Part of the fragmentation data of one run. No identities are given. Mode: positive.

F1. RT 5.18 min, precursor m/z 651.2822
365.1165 / 100, 180.1018 / 70, 347.1067 / 15, 359.1064 / 13, 465.5103 / 8, 595.7531 / 8, 388.1265 / 8, 58.0823 / 5, 50.9442 / 5

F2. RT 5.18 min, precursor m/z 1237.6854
224.0661 / 100, 315.1677 / 79, 202.0836 / 68, 337.1482 / 53, 327.1679 / 22, 148.0731 / 10, 349.1499 / 9, 212.0662 / 8, 769.0552 / 7, 903.9578 / 7, 228.0093 / 7, 91.9153 / 6, 137.8224 / 5

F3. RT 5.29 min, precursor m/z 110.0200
87.0042 / 100, 67.0546 / 11, 77.9989 / 11, 96.0094 / 10, 88.0044 / 5, 81.0702 / 4, 97.0095 / 3, 72.9376 / 2, 90.9479 / 2

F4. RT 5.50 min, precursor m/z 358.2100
358.2073 / 100, 149.1323 / 48, 135.1167 / 29, 203.1064 / 28, 95.0856 / 26, 121.1013 / 25, 107.0857 / 24, 105.0699 / 22, 109.1012 / 21, 93.0703 / 19, 165.0912 / 19, 161.1330 / 18, 175.1481 / 18, 81.0704 / 18, 348.8839 / 15, 221.1532 / 15, 133.1022 / 15, 147.1164 / 13, 99.9353 / 12, 201.1630 / 12

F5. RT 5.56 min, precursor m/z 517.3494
517.3437 / 100, 499.3422 / 31, 275.1313 / 5, 63.0806 / 5

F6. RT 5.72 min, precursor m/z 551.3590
158.9640 / 100, 415.2825 / 68, 180.1021 / 50, 437.2635 / 49, 134.0968 / 47, 64.9778 / 21, 259.1807 / 8, 373.7457 / 6

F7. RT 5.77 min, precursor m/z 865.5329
80.9481 / 100, 473.2404 / 43, 437.2647 / 15, 474.2432 / 4

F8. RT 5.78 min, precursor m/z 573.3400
202.0838 / 100, 315.1675 / 57, 327.1678 / 29, 148.0733 / 23, 146.0577 / 17, 573.3405 / 7, 203.0867 / 5, 281.1614 / 5, 184.0732 / 4, 316.1695 / 3, 328.1708 / 3, 437.2628 / 2, 448.2603 / 2

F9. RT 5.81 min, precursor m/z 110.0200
87.0042 / 100, 67.0546 / 13, 96.0094 / 12, 77.9990 / 10, 88.0044 / 8, 81.0702 / 4, 72.9376 / 3, 97.0097 / 3

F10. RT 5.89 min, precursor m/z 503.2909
439.2935 / 100, 503.2920 / 71, 324.2294 / 20, 440.2965 / 12, 395.2672 / 5, 325.2328 / 2

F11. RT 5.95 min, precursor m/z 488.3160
488.3129 / 100, 132.1012 / 9, 107.0854 / 8, 95.0856 / 8, 109.1013 / 7, 145.1004 / 7, 325.1731 / 5, 80.8864 / 5

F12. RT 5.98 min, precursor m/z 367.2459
367.2456 / 100, 349.2383 / 10, 121.1013 / 7, 81.0701 / 7, 176.8607 / 7, 88.1126 / 6, 56.9406 / 5

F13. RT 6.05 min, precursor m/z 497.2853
90.9767 / 100, 455.3134 / 10, 456.3139 / 4

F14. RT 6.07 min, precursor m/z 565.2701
158.9643 / 100, 64.9778 / 22, 90.9767 / 11, 359.3379 / 7, 198.9150 / 6, 385.4608 / 6, 473.0006 / 5, 311.2898 / 5, 80.0484 / 5, 255.1992 / 5, 234.0381 / 5

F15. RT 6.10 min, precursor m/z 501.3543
501.3540 / 100, 331.2598 / 15, 437.2881 / 9, 486.1781 / 8, 292.0165 / 8

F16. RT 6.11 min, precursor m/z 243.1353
243.1362 / 100, 243.2108 / 38, 242.2841 / 36, 243.1006 / 8

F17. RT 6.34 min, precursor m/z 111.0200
87.0042 / 100, 88.0044 / 29, 97.0097 / 17, 77.9990 / 12, 89.0023 / 5, 96.0095 / 5, 72.9374 / 3, 55.0548 / 2

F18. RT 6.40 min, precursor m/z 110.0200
87.0041 / 100, 96.0093 / 12, 77.9989 / 11, 88.0042 / 10, 67.0546 / 6, 97.0096 / 6, 72.9374 / 4, 90.9477 / 3

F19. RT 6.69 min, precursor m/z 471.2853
471.2911 / 100, 429.2982 / 35, 109.1014 / 31, 141.0735 / 31, 98.9841 / 28, 458.0460 / 26, 281.2253 / 24, 155.0333 / 23, 417.3065 / 21

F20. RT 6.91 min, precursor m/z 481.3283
441.3358 / 100, 345.2400 / 22, 439.3217 / 9, 97.1012 / 6

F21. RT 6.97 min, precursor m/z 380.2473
339.2219 / 100, 321.2111 / 51, 357.2329 / 35, 339.1867 / 9, 81.0705 / 8, 189.0058 / 6, 170.0884 / 6, 90.9361 / 5, 159.0815 / 5, 94.9629 / 5, 198.2458 / 5

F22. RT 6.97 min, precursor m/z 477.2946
477.2957 / 100, 414.1733 / 33, 437.3022 / 17, 62.9821 / 11, 453.3620 / 3, 396.1624 / 3, 468.4629 / 2, 270.8676 / 2, 103.8852 / 2, 158.8039 / 2

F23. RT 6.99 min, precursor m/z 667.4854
345.2383 / 100, 345.1797 / 27, 363.1955 / 10, 346.2404 / 8, 606.7195 / 7, 336.9705 / 7, 227.7688 / 6, 116.0006 / 6, 50.0138 / 5

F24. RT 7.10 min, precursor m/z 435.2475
435.2465 / 100, 299.1936 / 10, 390.0683 / 6, 348.6609 / 6, 129.9197 / 6

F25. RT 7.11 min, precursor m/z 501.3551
501.3602 / 100, 131.8665 / 2, 80.1134 / 2, 347.1212 / 2

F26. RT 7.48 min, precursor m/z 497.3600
497.3627 / 100, 70.0655 / 75, 455.3480 / 31, 407.0360 / 8, 456.3483 / 7, 396.7692 / 7, 389.8480 / 7, 430.6623 / 7

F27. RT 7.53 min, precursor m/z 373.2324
373.2326 / 100, 73.0474 / 7, 90.9768 / 6, 326.0214 / 6, 207.1769 / 5, 324.2417 / 5, 101.0954 / 5

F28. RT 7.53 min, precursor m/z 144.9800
121.9662 / 100, 62.9295 / 18, 103.9557 / 10, 144.9822 / 5

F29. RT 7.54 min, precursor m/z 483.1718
347.1963 / 100, 90.9767 / 20, 348.1996 / 10, 373.1320 / 10, 64.9779 / 6, 441.3303 / 6, 191.1045 / 5, 352.2635 / 5, 132.1162 / 5, 330.2486 / 5, 357.7511 / 4, 60.8937 / 4, 60.9473 / 4

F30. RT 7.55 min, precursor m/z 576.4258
355.2635 / 100, 356.2690 / 13, 373.2762 / 11, 337.2536 / 5, 319.2434 / 4, 145.1024 / 3, 117.1068 / 3, 245.1560 / 3, 159.1179 / 3, 94.0490 / 3, 122.9370 / 2, 135.1101 / 2, 117.0058 / 2, 299.7289 / 2

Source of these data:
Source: Rattus norvegicus
Instrument: Q Exactive
Preparation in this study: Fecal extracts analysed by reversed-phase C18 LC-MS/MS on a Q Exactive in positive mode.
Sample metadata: setting: normal light-dark cycle; treatment: prebiotic diet; material: feces
Study: ONR Primary - Rat - fecal
Tags: ONR, Stool, metabolomics, sleep, GNPS
Accession: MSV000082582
